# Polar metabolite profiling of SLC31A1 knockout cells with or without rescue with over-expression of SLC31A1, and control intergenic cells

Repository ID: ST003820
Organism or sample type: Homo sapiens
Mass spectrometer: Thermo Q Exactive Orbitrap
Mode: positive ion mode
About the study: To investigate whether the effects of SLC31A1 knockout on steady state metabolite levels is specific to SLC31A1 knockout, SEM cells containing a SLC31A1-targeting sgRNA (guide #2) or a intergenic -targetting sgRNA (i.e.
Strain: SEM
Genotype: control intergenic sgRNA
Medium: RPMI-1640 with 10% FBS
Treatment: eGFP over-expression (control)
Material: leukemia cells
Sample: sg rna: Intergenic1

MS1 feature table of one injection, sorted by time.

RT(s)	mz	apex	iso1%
64	211.180	4.9e5	-
69	232.119	8.2e5	-
69	217.120	8.1e5	-
69	247.130	5.8e5	-
69	259.130	5.1e5	-
69	245.115	4.6e5	-
69	246.135	4.5e5	-
69	231.135	4.2e5	-
69	250.130	3.9e5	-
69	224.114	3.3e5	-
69	235.130	3.3e5	-
69	219.099	3.2e5	-
69	261.146	3.1e5	-
69	273.146	3.0e5	-
69	255.135	2.7e5	-
69	256.130	2.6e5	-
69	286.141	2.6e5	-
69	249.146	2.4e5	-
69	275.125	2.3e5	-
69	285.146	2.3e5	-
69	270.146	2.2e5	-
69	263.125	2.0e5	-
69	289.141	2.0e5	-
69	268.130	1.9e5	-
69	198.099	1.9e5	-
69	257.115	1.9e5	-
69	277.141	1.7e5	-
69	212.114	1.7e5	-
69	226.130	1.6e5	-
69	256.119	1.5e5	-
69	160.087	1.5e5	-
69	332.185	1.5e5	-
69	322.910	1.4e5	-
69	203.129	1.4e5	-
69	272.151	1.4e5	-
69	262.144	1.4e5	-
69	194.129	1.4e5	-
74	173.129	1.7e5	-
77	194.118	4.1e5	-
78	119.081	1.6e6	-
78	139.123	3.9e5	-
80	136.062	2.3e6	-
80	178.123	1.9e6	-
80	242.175	1.5e5	-
82	146.165	8.3e5	-
82	102.128	1.4e5	-
83	243.207	1.4e5	-
87	179.126	2.0e5	-
90	104.071	1.7e6	-
90	242.223	1.4e5	-
92	194.118	5.3e5	-
93	385.274	1.8e6	26
93	605.550	1.2e6	-
93	930.425	9.1e5	-
93	354.337	6.6e5	-
93	909.545	6.5e5	-
93	339.289	5.4e5	-
95	887.565	2.2e6	57
95	884.544	1.5e6	81
95	625.519	1.4e6	-
95	762.529	1.4e6	-
95	902.575	1.4e6	69
95	577.519	1.3e6	46
95	812.543	1.3e6	40
95	814.560	9.7e5	-
95	603.535	9.2e5	-
95	869.372	7.5e5	-
95	901.344	6.1e5	-
95	653.551	5.0e5	-
95	864.574	4.6e5	-
95	194.084	3.2e5	-
96	748.525	2.2e6	63
96	764.523	1.6e6	49
96	821.624	1.6e6	-
96	788.543	1.3e6	75
96	779.578	1.2e6	-
96	824.615	1.2e6	-
96	821.587	9.5e5	-
96	764.559	9.3e5	63
96	918.372	6.7e5	-
96	92.507	5.9e5	-
96	865.580	5.0e5	-
96	441.788	5.0e5	-
96	688.498	4.9e5	-
98	880.587	2.2e6	59
98	778.538	1.8e6	54
98	700.572	1.7e6	-
98	786.525	9.4e5	-
98	92.509	9.3e5	-
98	828.551	9.2e5	-
98	654.332	8.4e5	-
98	436.342	5.8e5	-
98	740.556	5.1e5	-
98	371.101	5.1e5	-
98	92.620	4.9e5	-
100	89.842	2.2e6	-
100	754.537	2.2e6	-
100	149.023	2.2e6	-
100	628.538	2.2e6	-
100	795.572	2.0e6	-
100	90.066	2.0e6	-
100	818.606	1.9e6	63
100	882.603	1.8e6	52
100	663.453	1.7e6	62
100	822.635	1.4e6	84
100	81.506	1.4e6	-
100	878.569	1.3e6	54
100	84.396	1.2e6	-
100	357.214	1.2e6	-
100	818.569	1.2e6	-
100	86.952	1.2e6	-
100	87.176	1.1e6	-
100	92.733	1.1e6	-
100	89.618	1.1e6	-
100	776.583	1.1e6	-
100	538.519	1.1e6	49
100	89.954	9.7e5	-
100	684.203	9.1e5	67
100	90.178	8.7e5	-
100	610.184	8.2e5	-
100	78.286	7.7e5	-
100	89.952	7.7e5	-
100	626.522	7.6e5	-
100	84.732	7.0e5	-
100	802.595	6.8e5	-
100	294.861	6.6e5	-
100	89.730	6.6e5	-
100	702.213	6.5e5	-
100	90.290	6.2e5	-
100	865.648	6.0e5	-
100	87.063	5.7e5	-
100	604.539	5.6e5	-
100	92.731	5.5e5	-
100	690.508	4.8e5	-
100	78.285	4.8e5	-
100	81.170	4.8e5	-
100	752.521	4.6e5	-
100	930.605	4.5e5	-
100	85.842	4.5e5	-
100	92.843	4.4e5	-
100	92.619	4.4e5	-
100	85.394	4.3e5	-
100	848.614	3.9e5	-
100	863.564	3.4e5	-
101	590.426	2.2e6	33
101	820.584	1.8e6	-
101	87.509	1.7e6	-
101	664.528	1.7e6	-
101	764.603	1.6e6	-
101	84.283	1.5e6	-
101	89.841	1.4e6	-
101	822.600	1.2e6	60
101	458.348	9.7e5	-
101	629.549	9.4e5	-
101	81.504	8.8e5	-
101	89.617	8.4e5	-
101	81.618	7.6e5	-
101	87.621	7.5e5	-
101	758.222	7.3e5	-
101	782.600	7.2e5	-
101	628.194	6.8e5	-
101	728.557	6.7e5	-
101	140.011	6.6e5	-
101	84.395	6.5e5	-
101	468.389	6.5e5	-
101	279.159	6.0e5	-
101	810.679	5.9e5	-
101	92.844	5.6e5	-
101	736.527	5.5e5	-
101	90.176	5.2e5	-
101	722.560	4.4e5	-
101	82.955	4.4e5	-
101	502.348	4.2e5	-
101	87.062	3.8e5	-
103	546.400	2.1e6	-
103	760.513	1.6e6	-
103	502.374	1.4e6	-
103	742.574	1.2e6	56
103	399.251	1.1e6	-
103	728.522	1.0e6	-
103	738.543	9.3e5	-
103	852.554	9.2e5	-
103	90.065	8.9e5	-
103	729.591	8.5e5	-
103	692.523	7.2e5	62
103	86.950	7.2e5	-
103	888.647	6.0e5	-
104	125.000	2.2e6	-
104	81.393	2.0e6	-
104	690.542	2.0e6	46
104	692.558	1.8e6	54
104	689.558	1.7e6	-
104	650.439	1.7e6	-
104	406.243	1.6e6	-
104	676.455	1.6e6	-
104	716.523	1.4e6	-
104	726.540	1.3e6	-
104	811.668	1.2e6	58
104	864.644	1.2e6	-
104	300.198	1.1e6	-
104	712.527	1.0e6	-
104	755.541	9.3e5	-
104	418.243	8.2e5	-
104	825.619	7.6e5	80
104	82.951	7.5e5	-
104	434.275	7.3e5	-
104	763.532	7.2e5	-
104	78.504	6.8e5	-
104	84.730	5.9e5	-
104	87.174	5.8e5	-
104	424.363	4.8e5	-
104	87.287	4.6e5	-
104	81.730	4.4e5	-
104	82.954	4.4e5	-
104	83.063	4.3e5	-
104	83.062	4.2e5	-
104	166.026	4.2e5	-
106	798.634	1.9e6	47
106	305.175	1.1e6	-
106	392.254	1.0e6	-
106	98.984	8.6e5	-
106	378.249	8.5e5	-
106	665.531	7.5e5	-
106	277.180	7.1e5	-
106	846.599	6.4e5	-
106	85.842	4.3e5	-
107	78.174	1.8e6	-
107	269.138	1.7e6	-
107	742.538	1.6e6	57
107	740.522	1.5e6	43
107	678.507	1.5e6	37
107	87.735	1.4e6	-
107	730.574	1.3e6	-
107	78.173	1.3e6	-
107	318.191	1.2e6	-
107	802.630	1.2e6	63
107	241.143	1.1e6	-
107	87.733	9.9e5	-
107	622.407	9.1e5	-
107	572.335	8.6e5	-
107	185.077	8.0e5	-
107	383.258	7.8e5	-
107	866.661	7.5e5	-
107	556.304	7.2e5	-
107	84.506	7.0e5	-
107	369.352	6.4e5	-
107	634.408	6.3e5	-
107	78.502	4.4e5	-
107	89.728	4.2e5	-
109	751.545	2.1e6	-
109	731.606	2.0e6	-
109	442.037	1.8e6	-
109	243.183	1.8e6	-
109	721.557	1.7e6	-
109	771.609	1.7e6	-
109	275.128	1.6e6	-
109	87.622	1.5e6	-
109	415.211	1.3e6	-
109	275.112	1.1e6	-
109	717.590	1.1e6	-
109	307.154	1.1e6	-
109	554.288	9.7e5	-
109	817.649	9.6e5	-
109	842.662	9.6e5	-
109	749.622	8.6e5	-
109	446.993	8.4e5	-
109	702.540	7.8e5	-
109	761.517	7.4e5	-
109	570.356	6.0e5	-
109	824.651	5.9e5	-
109	82.950	4.7e5	-
111	448.328	1.9e6	-
111	780.589	1.5e6	40
111	302.171	1.4e6	-
111	291.122	1.4e6	-
111	305.138	1.1e6	-
111	787.666	9.8e5	-
111	432.238	8.6e5	-
111	550.350	8.0e5	-
111	409.281	7.4e5	-
111	308.149	7.3e5	-
111	785.652	7.0e5	-
111	468.975	6.0e5	-
111	434.313	5.9e5	-
111	568.340	4.5e5	-
112	502.041	1.6e6	-
112	482.324	1.2e6	-
112	219.195	1.1e6	-
112	327.008	7.7e5	-
112	508.376	6.5e5	-
112	648.423	5.8e5	-
112	717.527	5.8e5	-
114	290.171	2.2e6	-
114	144.102	1.3e6	-
114	228.149	1.1e6	-
114	388.212	1.1e6	-
114	362.203	9.4e5	-
114	214.118	8.6e5	-
114	284.222	8.2e5	-
114	306.125	8.0e5	-
114	544.339	6.0e5	-
114	334.259	5.9e5	-
114	546.355	5.8e5	-
114	319.227	5.4e5	-
115	520.509	2.1e6	-
115	239.128	2.0e6	-
115	162.076	1.9e6	-
115	301.164	1.4e6	-
115	246.145	1.2e6	-
115	501.115	1.2e6	-
115	191.164	1.2e6	-
115	411.174	1.0e6	-
115	209.153	9.2e5	-
115	101.060	8.2e5	-
115	278.094	7.9e5	-
115	502.293	7.9e5	-
115	257.124	7.5e5	-
115	320.170	6.9e5	-
115	235.154	6.7e5	-
115	494.324	5.7e5	-
115	414.210	5.4e5	-
117	370.183	1.6e6	-
117	309.227	1.5e6	-
117	192.138	1.4e6	-
117	373.183	1.0e6	-
117	374.204	1.0e6	-
117	402.210	1.0e6	-
117	214.180	9.9e5	-
117	113.060	8.0e5	-
117	289.151	7.5e5	-
117	271.151	7.2e5	-
117	211.169	7.1e5	-
117	487.099	6.9e5	-
117	244.129	6.3e5	-
119	101.071	2.3e6	-
119	286.151	2.1e6	-
119	110.071	2.0e6	-
119	277.150	1.8e6	-
119	256.191	1.8e6	-
119	564.359	1.6e6	-
119	158.092	1.6e6	-
119	115.087	1.5e6	-
119	378.987	1.4e6	-
119	521.512	1.3e6	-
119	318.177	1.2e6	-
119	608.389	1.1e6	-
119	477.242	1.1e6	-
119	298.151	1.0e6	-
119	288.217	1.0e6	-
119	207.159	1.0e6	-
119	154.097	1.0e6	-
119	309.177	8.4e5	-
119	497.222	7.9e5	-
119	139.098	7.8e5	-
119	183.088	7.0e5	-
119	254.088	6.9e5	-
119	165.113	6.9e5	-
119	397.158	6.4e5	-
119	193.159	6.2e5	-
119	138.102	5.9e5	-
119	316.161	5.2e5	-
120	130.086	2.3e6	-
120	520.333	2.3e6	-
120	126.103	2.3e6	-
120	307.161	2.2e6	-
120	312.101	2.0e6	-
120	129.066	1.9e6	-
120	356.014	1.6e6	-
120	228.134	1.3e6	-
120	529.249	1.1e6	-
120	273.119	1.1e6	-
120	155.081	1.1e6	-
120	173.092	9.4e5	-
120	531.250	8.1e5	-
120	554.326	8.0e5	-
120	360.170	4.9e5	-
122	313.125	2.3e6	-
122	373.062	2.2e6	-
122	140.107	2.1e6	-
122	445.215	2.1e6	-
122	256.126	2.0e6	-
122	393.209	1.8e6	-
122	352.132	1.6e6	-
122	345.152	1.5e6	-
122	305.146	1.4e6	-
122	473.084	1.3e6	-
122	123.080	1.3e6	-
122	170.125	1.3e6	-
122	391.194	1.3e6	-
122	141.102	1.2e6	-
122	381.209	1.1e6	-
122	330.152	1.1e6	-
122	603.282	9.7e5	-
122	216.196	8.3e5	-
122	549.274	7.9e5	-
122	262.201	6.0e5	-
123	250.063	2.3e6	-
123	237.169	1.9e6	-
123	112.076	1.8e6	-
123	379.194	1.6e6	-
